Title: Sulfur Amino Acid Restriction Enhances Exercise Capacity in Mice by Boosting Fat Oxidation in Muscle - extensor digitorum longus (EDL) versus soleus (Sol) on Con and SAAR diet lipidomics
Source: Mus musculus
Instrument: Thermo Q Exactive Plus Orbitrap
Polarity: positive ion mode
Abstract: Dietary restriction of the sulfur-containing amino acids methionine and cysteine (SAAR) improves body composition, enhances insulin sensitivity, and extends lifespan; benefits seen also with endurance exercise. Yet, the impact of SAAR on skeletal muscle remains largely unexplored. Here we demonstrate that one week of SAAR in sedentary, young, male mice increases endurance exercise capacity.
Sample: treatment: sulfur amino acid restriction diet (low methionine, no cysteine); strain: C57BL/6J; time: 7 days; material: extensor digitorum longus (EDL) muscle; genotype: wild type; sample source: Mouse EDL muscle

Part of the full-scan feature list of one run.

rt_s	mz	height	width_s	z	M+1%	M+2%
368	630.334	3.9e4	15	-	-	-
368	569.906	3.9e4	39	-	-	-
368	569.337	3.5e4	12	-	-	-
368	342.191	3.3e4	15	-	-	-
368	698.433	2.6e4	14	-	-	-
370	315.159	2.4e5	14	1	19	-
370	700.412	5.8e4	20	-	-	-
370	464.250	3.5e4	38	-	-	-
370	622.445	3.4e4	6	-	-	-
370	455.226	2.7e4	21	-	-	-
371	482.260	9.2e4	26	-	-	-
371	730.423	9.0e4	18	-	-	-
371	753.352	7.0e4	15	-	-	-
371	597.368	6.4e4	21	-	-	-
371	670.402	6.2e4	21	-	-	-
371	642.370	6.2e4	38	-	-	-
371	445.299	5.7e4	41	-	-	-
371	480.245	5.5e4	38	-	-	-
371	383.168	4.4e4	12	-	-	-
373	748.397	2.6e5	17	1	35	-
373	679.315	1.7e5	17	1	31	-
373	822.433	1.1e5	15	1	41	-
373	756.438	9.2e4	21	1	40	-
373	449.294	8.2e4	21	-	-	-
373	672.381	4.9e4	30	-	-	-
373	578.419	4.5e4	13	-	-	-
373	668.386	3.8e4	20	-	-	-
373	896.470	3.8e4	6	-	-	-
374	628.355	1.5e5	20	1	30	-
374	598.344	1.0e5	29	-	-	-
374	363.221	9.5e4	30	-	-	-
374	822.485	3.4e4	12	-	-	-
376	596.365	2.1e5	24	-	-	-
376	568.333	1.2e5	29	-	-	-
376	408.223	1.0e5	27	-	-	-
376	566.282	8.7e4	27	-	-	-
376	607.440	7.0e4	19	2	66	-
376	463.310	3.9e4	39	-	-	-
377	436.234	1.5e5	29	1	25	-
377	622.344	7.1e4	66	-	-	-
377	654.370	7.1e4	36	-	-	-
377	585.427	6.9e4	19	2	74	-
377	778.459	5.6e4	68	-	-	-
377	341.232	4.2e4	10	-	-	-
377	648.360	3.3e4	15	-	-	-
379	331.190	1.8e5	12	-	-	-
379	316.248	1.1e5	10	-	-	-
379	658.365	1.1e5	24	-	-	-
379	732.402	8.6e4	16	-	-	-
379	734.433	8.2e4	55	-	-	-
379	563.414	5.8e4	27	2	77	-
379	806.438	5.2e4	9	-	-	-
379	547.216	5.0e4	18	-	-	-
379	629.453	4.9e4	12	-	-	-
379	541.401	4.5e4	10	-	-	-
379	710.433	4.1e4	16	-	-	-
379	446.218	3.6e4	9	-	-	-
380	640.391	1.9e5	27	1	34	-
380	666.407	1.7e5	27	1	35	-
380	646.380	1.1e5	45	1	37	-
380	530.333	9.5e4	92	-	-	-
380	400.306	9.2e4	93	-	-	-
380	578.354	9.2e4	82	-	-	-
380	663.321	9.0e4	18	-	-	-
380	690.406	8.6e4	54	1	38	-
380	610.380	7.7e4	35	-	-	-
380	714.428	7.2e4	19	-	-	-
380	562.323	6.5e4	72	-	-	-
380	311.269	5.8e4	35	-	-	-
380	654.407	5.7e4	32	-	-	-
380	737.357	4.7e4	9	-	-	-
380	518.297	4.6e4	59	-	-	-
380	327.217	4.0e4	10	-	-	-
380	728.407	4.0e4	20	-	-	-
382	490.302	1.9e5	64	1	27	-
382	602.354	1.3e5	33	1	27	-
382	589.284	1.1e5	26	-	-	-
382	638.376	1.0e5	55	-	-	-
382	612.360	7.3e4	38	-	-	-
382	634.380	7.0e4	67	-	-	-
382	837.547	5.8e4	64	-	-	-
382	730.386	4.7e4	14	-	-	-
382	684.418	4.4e4	23	-	-	-
382	592.334	4.4e4	61	-	-	-
382	666.370	4.0e4	51	-	-	-
383	493.276	1.8e5	19	-	-	-
383	506.333	1.6e5	84	1	27	-
383	524.307	1.4e5	29	-	-	-
383	504.317	1.4e5	87	1	25	-
383	652.318	1.4e5	21	-	-	-
383	536.344	1.2e5	54	-	-	-
383	558.328	1.1e5	36	-	-	-
383	740.444	8.3e4	26	-	-	-
383	656.350	7.6e4	30	-	-	-
383	594.386	6.9e4	46	-	-	-
383	470.275	6.7e4	45	-	-	-
383	532.313	6.5e4	98	-	-	-
383	708.381	5.8e4	32	-	-	-
383	438.322	5.6e4	18	-	-	-
383	712.412	5.5e4	46	-	-	-
383	638.412	5.2e4	48	-	-	-
383	504.281	5.1e4	62	-	-	-
383	610.344	4.9e4	46	-	-	-
383	578.318	4.7e4	57	-	-	-
383	552.303	4.3e4	26	-	-	-
383	490.265	4.0e4	71	-	-	-
383	638.339	3.8e4	29	-	-	-
383	321.206	3.7e4	18	-	-	-
383	563.363	3.6e4	21	-	-	-
385	494.297	2.2e5	26	1	22	-
385	424.306	2.1e5	14	1	29	-
385	580.370	1.3e5	48	-	-	-
385	515.247	1.2e5	17	-	-	-
385	624.396	1.1e5	45	-	-	-
385	506.297	1.1e5	71	-	-	-
385	266.173	1.1e5	35	-	-	-
385	588.375	9.5e4	84	-	-	-
385	368.243	9.5e4	12	-	-	-
385	546.328	9.4e4	73	-	-	-
385	614.448	8.8e4	30	2	58	-
385	552.339	8.8e4	45	-	-	-
385	636.396	8.6e4	62	-	-	-
385	570.422	8.3e4	17	2	60	-
385	536.308	8.3e4	54	-	-	-
385	544.349	8.2e4	102	-	-	-
385	560.344	8.1e4	67	-	-	-
385	519.337	6.9e4	68	-	-	-
385	396.275	6.8e4	27	-	-	-
385	636.461	6.8e4	8	-	-	-
385	548.308	6.0e4	72	-	-	-
385	475.310	5.8e4	77	-	-	-
385	450.322	5.7e4	9	-	-	-
385	698.433	5.6e4	14	-	-	-
385	636.360	5.6e4	64	-	-	-
385	473.179	4.8e4	8	-	-	-
385	429.249	4.6e4	6	-	-	-
385	564.302	4.6e4	50	-	-	-
385	570.364	4.2e4	51	-	-	-
385	662.376	3.6e4	9	-	-	-
385	390.285	3.5e4	51	-	-	-
386	592.370	3.1e5	20	1	30	-
386	538.323	1.3e5	45	-	-	-
386	580.334	1.0e5	41	-	-	-
386	592.435	9.8e4	14	2	47	-
386	514.302	9.5e4	33	-	-	-
386	438.270	7.4e4	23	-	-	-
386	512.308	7.0e4	17	-	-	-
386	548.409	6.4e4	15	-	-	-
386	556.406	6.0e4	32	-	-	-
386	576.339	5.6e4	78	-	-	-
386	526.396	5.2e4	11	-	-	-
386	694.402	5.2e4	60	-	-	-
386	724.449	4.9e4	42	-	-	-
386	586.359	4.9e4	60	-	-	-
386	528.318	3.8e4	53	-	-	-
388	347.185	2.9e5	11	1	21	-
388	546.364	1.2e5	87	-	-	-
388	836.544	1.1e5	95	-	-	-
388	650.376	5.0e4	52	-	-	-
388	549.348	4.7e4	60	-	-	-
388	538.359	4.6e4	12	-	-	-
388	542.318	4.4e4	8	-	-	-
388	573.289	4.0e4	53	-	-	-
388	694.438	3.9e4	20	-	-	-
388	535.368	3.5e4	20	-	-	-
389	550.360	2.3e5	53	1	26	-
389	502.338	2.0e5	72	1	25	-
389	564.339	1.7e5	48	1	28	-
389	500.380	1.7e5	29	1	26	-
389	738.355	1.6e5	23	1	36	-
389	508.277	1.4e5	27	-	-	-
389	520.349	1.3e5	44	1	27	-
389	590.354	1.1e5	49	-	-	-
389	564.375	9.7e4	71	-	-	-
389	486.307	9.5e4	67	-	-	-
389	494.333	9.4e4	33	-	-	-
389	680.422	9.4e4	49	-	-	-
389	456.281	6.5e4	11	-	-	-
389	794.418	5.8e4	18	-	-	-
389	466.302	5.4e4	63	-	-	-
389	924.481	5.3e4	14	-	-	-
389	499.252	5.0e4	71	-	-	-
389	616.370	4.1e4	40	-	-	-
389	765.068	4.0e4	18	-	-	-
389	738.464	3.8e4	24	-	-	-
389	426.249	3.7e4	14	-	-	-
391	488.322	2.0e5	67	1	28	-
391	266.284	1.6e5	29	-	-	-
391	490.338	1.4e5	88	1	26	-
391	562.359	1.4e5	80	-	-	-
391	524.344	7.2e4	26	-	-	-
391	662.412	7.0e4	73	-	-	-
391	577.430	6.8e4	9	2	66	-
391	502.302	6.4e4	84	-	-	-
391	478.338	6.4e4	95	-	-	-
391	621.456	5.5e4	6	-	-	-
391	376.269	3.6e4	12	-	-	-
392	516.354	1.6e5	62	1	29	-
392	576.375	1.5e5	72	1	29	-
392	255.159	9.9e4	24	-	-	-
